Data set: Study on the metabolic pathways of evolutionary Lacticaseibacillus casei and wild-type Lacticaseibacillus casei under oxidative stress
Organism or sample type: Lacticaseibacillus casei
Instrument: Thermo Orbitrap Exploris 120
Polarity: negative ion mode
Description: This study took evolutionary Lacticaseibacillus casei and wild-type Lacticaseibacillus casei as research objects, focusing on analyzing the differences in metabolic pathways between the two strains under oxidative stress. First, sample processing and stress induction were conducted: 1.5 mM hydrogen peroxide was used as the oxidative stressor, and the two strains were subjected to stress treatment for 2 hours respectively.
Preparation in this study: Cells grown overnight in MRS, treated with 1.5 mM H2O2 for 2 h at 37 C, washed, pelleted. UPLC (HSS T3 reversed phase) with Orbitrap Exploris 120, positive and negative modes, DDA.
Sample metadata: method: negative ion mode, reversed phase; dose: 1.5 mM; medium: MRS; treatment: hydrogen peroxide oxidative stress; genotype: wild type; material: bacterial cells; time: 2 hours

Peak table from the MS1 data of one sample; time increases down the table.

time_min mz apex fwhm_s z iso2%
7.30 197.8080 7.9e5 3 - -
7.30 118.9183 6.8e5 3 - -
7.30 396.8911 4.4e5 6 - -
7.31 328.9038 7.9e5 4 - -
7.31 153.8686 6.4e5 4 - -
7.31 195.8110 6.0e5 3 - -
7.31 839.5301 4.8e5 11 - -
7.32 379.1583 1.7e6 1 - -
7.32 234.8200 8.2e5 3 - -
7.32 100.9297 6.1e5 4 - -
7.33 377.2729 9.8e5 6 1 -
7.33 100.9291 5.4e5 4 - -
7.33 75.0087 8.2e5 13 - -
7.33 476.8344 4.2e5 3 - -
7.33 104.9290 1.1e6 2 - -
7.33 833.5188 1.0e6 11 1 -
7.33 260.9164 8.8e5 4 - -
7.33 410.8422 7.7e5 4 1 -
7.33 286.8412 6.3e5 6 - -
7.33 645.3262 5.2e5 7 1 -
7.33 835.5326 5.1e5 10 1 -
7.34 408.8470 9.8e5 4 - -
7.34 556.7778 5.3e5 3 - -
7.35 296.8698 6.4e5 3 - -
7.35 440.7848 5.8e5 4 - -
7.35 488.7903 2.1e6 3 1 -
7.35 332.8266 1.5e6 4 - -
7.35 136.8947 8.6e5 5 - -
7.35 514.7154 5.0e5 3 1 102
7.35 558.7732 5.0e5 3 1 67
7.36 490.7857 2.7e6 3 1 49
7.36 344.8508 2.4e6 3 1 24
7.36 366.7845 1.4e6 4 - -
7.36 330.8308 1.4e6 4 - -
7.36 148.9391 1.2e6 4 - -
7.36 638.7166 8.3e5 3 1 76
7.36 90.9335 8.1e5 3 - -
7.36 130.9397 6.8e5 3 - -
7.36 480.7574 5.6e5 3 1 71
7.36 494.7791 5.2e5 3 - -
7.36 636.7212 5.0e5 3 1 -
7.36 442.7802 4.5e5 4 1 34
7.36 104.9290 1.6e6 3 - -
7.36 368.7797 1.1e6 4 1 36
7.36 334.8228 7.1e5 4 - -
7.36 337.8623 6.7e5 3 - -
7.36 100.9378 4.9e5 7 - -
7.36 298.8653 4.5e5 3 - -
7.36 150.9165 4.3e5 4 - -
7.37 220.8491 8.8e5 5 - -
7.37 150.9345 5.6e5 4 - -
7.37 100.9387 4.8e5 1 - -
7.37 189.8511 7.6e5 6 - -
7.37 362.8754 6.9e5 6 - -
7.37 145.9418 4.4e5 3 - -
7.38 174.8640 2.4e6 6 - -
7.38 118.9269 1.6e6 13 - -
7.38 189.9317 5.1e5 4 - -
7.38 341.8572 4.6e5 2 - -
7.38 176.8593 9.5e5 6 - -
7.38 470.8178 6.1e5 2 - -
7.38 710.3931 4.9e5 3 2 -
7.39 89.0244 3.3e6 4 - -
7.39 231.9318 2.0e6 21 - -
7.39 118.9327 7.0e5 3 - -
7.39 472.8131 4.1e5 2 - -
7.39 322.8870 2.3e6 3 - -
7.39 700.3227 1.5e6 5 2 -
7.39 923.5064 7.6e5 5 1 20
7.39 324.8824 7.6e5 3 - -
7.39 348.8116 7.1e5 3 1 52
7.39 709.3281 4.1e5 4 2 -
7.40 187.9420 5.2e5 18 - -
7.40 711.4003 5.1e5 4 2 -
7.40 320.7746 4.1e5 8 - -
7.40 304.9143 1.1e6 3 - -
7.40 297.1532 1.1e6 9 - -
7.40 200.8811 4.7e5 4 - -
7.40 118.9328 1.0e6 1 - -
7.40 146.9613 7.5e5 4 - -
7.40 164.9274 5.1e5 5 - -
7.41 118.9270 3.1e6 2 - -
7.41 300.8064 5.8e5 5 - -
7.41 247.8865 4.1e5 4 - -
7.41 274.7893 4.2e5 10 1 -
7.42 170.8334 1.3e6 3 - -
7.42 318.8170 9.1e5 6 1 -
7.42 172.8304 8.9e5 3 - -
7.42 168.8364 7.7e5 3 - -
7.42 207.8370 5.0e5 4 - -
7.43 128.0353 8.9e5 12 - -
7.43 208.8250 8.1e5 10 - -
7.43 129.0194 8.0e5 41 - -
7.43 210.8212 4.8e5 9 - -
7.44 236.8578 5.2e5 5 - -
7.44 205.8398 4.6e5 4 - -
7.44 87.0088 1.3e6 6 - -
7.45 153.8687 1.2e6 10 - -
7.45 253.7940 1.1e6 4 - -
7.45 281.7644 9.1e5 5 1 15
